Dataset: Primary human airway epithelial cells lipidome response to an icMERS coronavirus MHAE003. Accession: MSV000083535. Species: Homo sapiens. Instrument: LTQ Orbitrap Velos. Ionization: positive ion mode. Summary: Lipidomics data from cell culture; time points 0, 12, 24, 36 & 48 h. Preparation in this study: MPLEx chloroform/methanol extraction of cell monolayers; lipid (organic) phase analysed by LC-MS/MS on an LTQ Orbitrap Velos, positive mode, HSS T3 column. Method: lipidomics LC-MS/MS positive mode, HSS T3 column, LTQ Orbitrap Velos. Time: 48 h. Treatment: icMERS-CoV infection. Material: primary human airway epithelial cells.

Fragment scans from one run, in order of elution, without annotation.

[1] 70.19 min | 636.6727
301.0689/168
357.4139/89
575.8121/108
578.8741/294
579.8831/180
604.9730/146
606.8948/101
618.8850/1000
619.8866/229

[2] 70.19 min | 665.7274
608.3466/257
609.5712/875
619.8654/174
646.9273/312
647.9005/1000
648.9043/511

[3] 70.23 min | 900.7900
574.6823/43
575.6930/50
576.6797/58
577.7064/47
599.7383/84
600.7048/204
601.6965/325
602.7285/346
603.7128/293
628.7946/55
629.8213/78
866.0057/67
883.0963/304
884.0164/1000

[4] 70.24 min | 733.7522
156.1891/285
184.1235/159
481.5273/75
578.8880/216
620.9319/103
675.7771/74
677.0591/107
677.8372/453
686.9685/75
697.9174/134
699.0095/71
714.9768/623
715.9922/1000
717.0254/462

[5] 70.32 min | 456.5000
101.8590/30
300.3260/245
301.3294/1000
302.3326/880
312.3535/36
339.3784/32
340.3854/64
368.4110/33
410.4605/41

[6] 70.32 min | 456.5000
185.0154/35
186.8644/89
303.2542/1000
303.9489/135
309.7039/46
380.4074/44
385.6859/146
386.7231/72
409.7776/218
410.6879/300
426.4004/34
438.6889/474
439.3296/34

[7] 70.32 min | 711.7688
132.1383/176
580.6392/1000
594.6547/103

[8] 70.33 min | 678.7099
324.1737/492
354.6604/38
357.3101/83
409.6594/45
590.9059/50
594.9641/61
619.9791/41
650.9839/53
659.9996/781
660.9788/1000
661.9214/209

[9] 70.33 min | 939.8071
97.1013/564
102.1279/701
109.1017/1000
123.1161/583
184.0735/521
185.1994/474
258.0142/372
271.8246/405
372.1153/426
446.6766/386
705.8558/407
719.2689/407
787.9399/382
823.3569/368

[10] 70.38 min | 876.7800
575.7104/169
576.7469/322
577.7478/319
578.7781/371
579.7416/228
597.7730/188
602.8285/127
603.7838/216
604.7722/292
605.7474/268
606.8040/115
842.1030/139
859.1307/262
860.0615/1000

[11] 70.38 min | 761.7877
184.1776/624
185.1868/134
533.6810/60
620.7726/99
688.1050/74
701.9686/70
702.8147/69
703.9565/88
706.0186/127
726.1145/114
727.1326/91
743.1213/128
744.0209/976
744.9747/1000

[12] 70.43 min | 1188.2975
580.9101/995
581.8837/56
594.9026/245
608.2505/60
608.9076/1000
609.7627/55

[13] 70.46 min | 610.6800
352.6562/94
592.0390/1000
593.0702/52

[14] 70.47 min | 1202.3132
296.3313/31
352.3940/35
594.6548/977
595.6584/958
608.6698/958
609.6737/1000

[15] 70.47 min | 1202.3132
594.9061/984
595.8826/906
608.9112/1000
609.8671/915
610.6007/59

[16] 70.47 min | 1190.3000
296.3311/169
297.3346/114
324.3624/69
325.3664/48
352.3936/123
353.3971/108
563.6299/55
580.6393/491
581.6420/928
582.6454/476
591.6614/69
608.6700/480
609.6736/1000
610.6769/482

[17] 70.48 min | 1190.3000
580.9188/498
581.8967/865
582.8671/452
595.9120/51
608.9445/497
609.9244/1000
610.9036/493

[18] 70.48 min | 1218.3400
608.6693/463
609.6735/1000
610.6768/524
611.6810/30

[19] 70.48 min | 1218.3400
609.2220/902
609.8850/1000
610.6360/501
611.7921/52

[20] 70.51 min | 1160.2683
296.3311/65
552.6075/946
580.6395/414
608.6698/1000

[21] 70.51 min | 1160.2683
552.7877/754
553.4799/34
580.8292/367
608.8450/1000
609.5807/44

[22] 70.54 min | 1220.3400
608.6691/169
609.6731/686
610.6765/1000
611.6795/678
612.6842/145

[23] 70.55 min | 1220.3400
608.8921/168
609.9232/695
610.8988/1000
611.8811/679
612.8716/152

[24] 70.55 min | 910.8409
575.8080/110
577.7369/300
587.8134/195
589.7477/591
601.7877/260
611.7299/494
625.8170/131
637.8308/362
641.7795/209
651.7914/232
876.0488/1000
892.2233/116
893.2531/225
894.0519/975

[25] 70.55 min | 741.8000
132.1384/174
133.1418/56
608.6718/40
609.6738/345
610.6775/1000
741.7990/98

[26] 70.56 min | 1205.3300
209.0831/64
284.7710/65
594.6515/363
595.6574/812
596.6607/1000
597.6635/285
608.6724/219
609.6732/832
610.6768/951
611.6804/393
769.9718/64
884.4791/68
1100.0648/62
1159.9016/76

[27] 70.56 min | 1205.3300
594.9285/313
595.8980/969
596.8965/867
597.9269/303
608.9887/288
609.9003/1000
610.8916/855
611.9102/369

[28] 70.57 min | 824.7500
523.6521/288
524.6562/875
525.6517/888
526.3096/33
549.6906/241
550.6748/798
551.6935/914
552.7279/109
553.7931/159
577.7208/166
578.7252/696
579.7119/1000
807.9520/300

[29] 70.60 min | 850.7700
549.7025/329
550.7047/994
551.6838/1000
575.7922/82
576.7302/241
577.7281/372
578.7606/312
579.7551/360
603.7468/61
604.7515/262
605.7500/371
833.3412/58
834.0244/403

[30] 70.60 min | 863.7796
563.7064/658
564.7019/665
565.6733/411
566.6758/426
577.6953/393
578.7449/367
589.6964/362
590.7181/497
591.7926/460
592.6915/421
807.9126/628
845.1985/571
846.1499/601
847.0188/1000
